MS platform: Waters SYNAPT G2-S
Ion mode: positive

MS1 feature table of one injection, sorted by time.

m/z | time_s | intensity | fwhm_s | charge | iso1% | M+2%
292.227 | 587 | 2.2e2 | 11 | - | - | -
241.093 | 588 | 6.2e2 | 12 | - | - | -
241.125 | 588 | 4.8e2 | 8 | - | - | -
360.255 | 588 | 3.8e2 | 5 | - | - | -
493.134 | 588 | 2.7e2 | 13 | - | - | -
195.051 | 588 | 2.5e2 | 12 | - | - | -
293.209 | 588 | 2.4e2 | 15 | - | - | -
789.619 | 588 | 2.0e2 | 11 | - | - | -
208.977 | 588 | 1.9e2 | 6 | - | - | -
713.331 | 588 | 1.8e2 | 5 | - | - | -
318.050 | 589 | 3.4e2 | 18 | - | - | -
154.006 | 589 | 2.4e2 | 8 | - | - | -
408.218 | 589 | 2.2e2 | 13 | - | - | -
178.159 | 590 | 7.6e2 | 19 | - | - | -
280.093 | 590 | 4.0e2 | 8 | - | - | -
381.252 | 591 | 8.7e2 | 4 | - | - | -
671.191 | 591 | 2.7e2 | 22 | - | - | -
1054.356 | 591 | 1.5e2 | 12 | - | - | -
626.481 | 592 | 6.3e2 | 20 | - | - | -
193.049 | 592 | 2.5e2 | 20 | - | - | -
344.229 | 592 | 1.9e2 | 6 | - | - | -
226.009 | 592 | 1.5e2 | 10 | - | - | -
373.181 | 593 | 8.8e2 | 3 | - | - | -
551.079 | 593 | 7.4e2 | 30 | - | - | -
478.205 | 593 | 6.1e2 | 6 | - | - | -
654.224 | 593 | 3.2e2 | 21 | - | - | -
434.172 | 594 | 3.6e2 | 18 | - | - | -
509.403 | 594 | 3.1e2 | 18 | - | - | -
709.228 | 594 | 2.6e2 | 5 | - | - | -
139.006 | 594 | 2.5e2 | 17 | - | - | -
231.978 | 594 | 1.9e2 | 7 | - | - | -
400.164 | 595 | 6.6e2 | 14 | - | - | -
315.276 | 595 | 3.0e2 | 15 | - | - | -
325.218 | 595 | 3.0e2 | 10 | - | - | -
298.099 | 595 | 2.6e2 | 17 | - | - | -
196.017 | 595 | 2.5e2 | 8 | - | - | -
136.063 | 595 | 2.1e2 | 21 | - | - | -
576.242 | 596 | 6.9e2 | 29 | - | - | -
593.219 | 596 | 5.1e2 | 29 | - | - | -
315.120 | 596 | 3.7e2 | 17 | - | - | -
